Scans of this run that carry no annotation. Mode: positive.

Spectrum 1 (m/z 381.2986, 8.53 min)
mz,intensity
381.299,100
217.038,9
203.026,16
199.028,14
199.003,10
191.003,11
189.006,29
187.005,9
185.011,33
184.989,8
176.987,10
174.989,18
143.003,8
131.006,10

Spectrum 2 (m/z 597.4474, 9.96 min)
mz,intensity
597.449,100
497.275,5
318.211,22
317.209,74
264.274,6

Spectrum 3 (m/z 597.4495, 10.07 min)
mz,intensity
597.449,100
497.363,4
318.212,9
317.209,57
315.189,1
303.231,2
299.195,2
264.267,5

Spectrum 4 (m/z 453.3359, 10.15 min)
mz,intensity
453.335,16
188.038,13
187.037,100

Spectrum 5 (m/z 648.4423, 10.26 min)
mz,intensity
648.440,100
648.368,4

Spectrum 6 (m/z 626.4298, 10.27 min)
mz,intensity
626.429,30
624.035,28
623.032,100
622.031,5
559.021,4
542.015,2
541.010,11
540.000,2
478.993,3
477.990,3
476.998,2
416.975,2
394.979,2
393.971,2

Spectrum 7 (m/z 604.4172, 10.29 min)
mz,intensity
604.416,100
602.502,1
601.530,1
601.439,1
133.085,1

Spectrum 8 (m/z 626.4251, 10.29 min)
mz,intensity
626.430,22
624.035,26
623.033,100
622.032,4
559.020,3
542.009,2
541.007,9
540.008,2
479.000,3
476.998,2
456.984,2
394.977,2
393.974,1
331.954,2

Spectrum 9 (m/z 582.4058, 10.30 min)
mz,intensity
582.403,100
558.020,2
166.089,3

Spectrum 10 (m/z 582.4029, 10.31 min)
mz,intensity
582.403,100
569.319,1
558.011,2
177.115,1
144.077,1

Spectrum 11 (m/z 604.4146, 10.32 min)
mz,intensity
604.417,100
601.530,2
601.465,4

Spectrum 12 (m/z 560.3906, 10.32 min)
mz,intensity
560.391,100
525.288,1
177.110,1
144.079,1
133.085,2
89.060,1

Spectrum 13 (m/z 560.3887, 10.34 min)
mz,intensity
560.390,100
89.060,2

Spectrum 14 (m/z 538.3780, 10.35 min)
mz,intensity
538.376,100
426.790,3
381.800,3
363.782,2
282.279,5
280.869,2
263.254,2
262.256,9

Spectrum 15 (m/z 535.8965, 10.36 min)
mz,intensity
525.282,53
381.803,91
365.109,66
336.806,71
280.867,53
262.255,100

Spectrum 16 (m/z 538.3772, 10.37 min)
mz,intensity
538.376,100
381.804,5
336.806,5
318.791,3

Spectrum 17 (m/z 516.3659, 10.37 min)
mz,intensity
516.862,70
516.366,100

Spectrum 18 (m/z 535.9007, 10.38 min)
mz,intensity
426.810,82
365.113,75
336.811,69
318.795,78
282.282,100

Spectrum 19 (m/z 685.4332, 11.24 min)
mz,intensity
685.434,100
685.322,2

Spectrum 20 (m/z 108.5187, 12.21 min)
mz,intensity
106.015,23
101.950,56
99.949,25
97.009,47
88.004,32
72.939,25
57.938,100

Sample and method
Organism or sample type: Homo sapiens
Instrument: maXis
Study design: Human breast milk from mothers of late preterm infants was profiled by untargeted metabolomics.
Preparation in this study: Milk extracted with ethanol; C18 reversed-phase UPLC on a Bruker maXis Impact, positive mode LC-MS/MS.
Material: breast milk
Extract: ethanol
Clinical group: healthy
Method: C18 RP-UPLC, positive mode, Bruker maXis Impact
